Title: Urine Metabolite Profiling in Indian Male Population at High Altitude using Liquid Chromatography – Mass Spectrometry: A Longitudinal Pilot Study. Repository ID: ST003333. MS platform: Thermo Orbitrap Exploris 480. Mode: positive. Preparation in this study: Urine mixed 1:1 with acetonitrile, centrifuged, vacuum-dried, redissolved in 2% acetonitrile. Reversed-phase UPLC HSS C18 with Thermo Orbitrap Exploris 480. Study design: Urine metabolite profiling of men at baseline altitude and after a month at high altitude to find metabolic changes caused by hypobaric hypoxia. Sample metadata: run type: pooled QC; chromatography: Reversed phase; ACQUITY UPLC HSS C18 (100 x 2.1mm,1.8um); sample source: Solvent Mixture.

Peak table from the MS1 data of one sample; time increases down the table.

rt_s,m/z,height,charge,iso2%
802,373.2356,2.0e6,-,-
802,503.3562,2.0e6,1,-
802,380.3377,1.9e6,1,-
802,379.3061,1.9e6,-,-
803,184.9858,6.5e6,-,-
803,111.0203,3.9e6,-,-
804,186.9812,2.1e6,-,-
804,160.9646,2.0e6,1,-
815,124.0870,6.8e6,-,-
815,103.1314,3.4e6,-,-
815,111.0203,2.6e6,-,-
817,184.9858,3.8e6,-,-
817,1350.3737,2.1e6,-,-
818,1352.3733,3.2e6,-,-
818,1374.3012,2.0e6,-,-
819,111.0203,2.4e6,-,-
822,122.0966,2.6e6,-,-
824,1351.3745,2.8e6,-,-
824,111.0203,2.4e6,-,-
824,1353.3729,2.4e6,-,-
832,101.0710,9.8e6,-,-
840,124.0870,8.3e6,-,-
840,122.0966,2.5e6,-,-
845,304.8947,1.2e7,1,-
845,113.9636,7.5e6,-,-
845,111.0202,7.3e6,-,-
845,118.0864,5.8e6,-,-
845,140.9959,5.3e6,-,-
845,165.1137,3.0e6,-,-
845,178.1229,2.3e6,-,-
845,294.8653,2.3e6,-,-
845,145.9547,2.2e6,-,-
845,125.0904,2.0e6,-,-
846,287.8893,1.9e7,-,-
846,201.9913,1.7e7,1,8
846,160.9647,1.5e7,-,-
846,167.0130,1.3e7,-,-
846,119.5231,1.3e7,-,-
846,102.0340,8.0e6,-,-
846,138.9955,7.5e6,-,-
